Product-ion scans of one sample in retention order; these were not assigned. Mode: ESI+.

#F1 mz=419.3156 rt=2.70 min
- +++ (>30%): 149.0233	85.1017	71.0861	57.0706
- + (<10%): 357.6550	240.9161	210.1103

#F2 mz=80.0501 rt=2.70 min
- +++ (>30%): 80.0500	53.0029
- ++ (10-30%): 53.9981
- + (<10%): 65.0649

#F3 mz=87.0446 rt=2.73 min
- +++ (>30%): 87.0446	69.0705
- ++ (10-30%): 59.0499	56.9655
- + (<10%): 84.0154	75.0102	70.0658	67.0546	55.0550	53.0029

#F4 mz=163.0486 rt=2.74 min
- +++ (>30%): 151.0184	139.9823	116.9663	97.0079
- ++ (10-30%): 145.0076	140.0321	135.0226	133.0073	80.9457
- + (<10%): 137.0392	123.0231	121.0648	98.9558	78.9975

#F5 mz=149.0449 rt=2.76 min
- +++ (>30%): 149.0446	121.0286	93.0369	91.0578	75.0268	73.0473
- ++ (10-30%): 65.0392
- + (<10%): 118.0386	113.0652

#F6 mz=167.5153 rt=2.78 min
- +++ (>30%): 140.0322
- ++ (10-30%): 156.0072	149.0369	147.0021
- + (<10%): 131.0273	116.9663	57.0341

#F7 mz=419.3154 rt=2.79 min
- +++ (>30%): 149.0234	85.1017	71.0862	57.0706
- ++ (10-30%): 222.1813

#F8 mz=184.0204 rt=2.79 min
- +++ (>30%): 156.0072	147.0021
- + (<10%): 165.0122	156.9969	156.1017	146.9741	138.0916	137.9965	72.9376	72.0814	70.9582	57.0342

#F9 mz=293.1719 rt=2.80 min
- +++ (>30%): 220.0829	74.0970
- ++ (10-30%): 57.0706
- + (<10%): 149.0229

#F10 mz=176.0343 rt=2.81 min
- +++ (>30%): 157.0262	148.0209
- + (<10%): 176.0350	169.0447	166.0320	149.0111	148.0971	139.0158	130.0105	104.0712	57.0342	56.9657

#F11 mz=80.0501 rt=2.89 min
- +++ (>30%): 80.0499	53.0029
- ++ (10-30%): 53.9980
- + (<10%): 53.9592

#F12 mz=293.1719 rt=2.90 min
- +++ (>30%): 74.0971
- ++ (10-30%): 220.0831	57.0707
- + (<10%): 226.1175	149.0232	102.9504	61.9636

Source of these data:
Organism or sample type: Synechococcus elongatus
Instrument: Q Exactive HF
Preparation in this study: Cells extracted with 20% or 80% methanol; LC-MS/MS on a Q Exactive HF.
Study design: Native and non-targeted metabolomics of cell extracts from Synechococcus elongatus PCC 7942 and Escherichia coli, wild type versus a deletion of the cutA gene, extracted with 20% or 80% methanol. Media (BG11, LB) are included as controls.
Sample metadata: strain: PCC 7942; extract: 20% methanol; genotype: wild type
Project: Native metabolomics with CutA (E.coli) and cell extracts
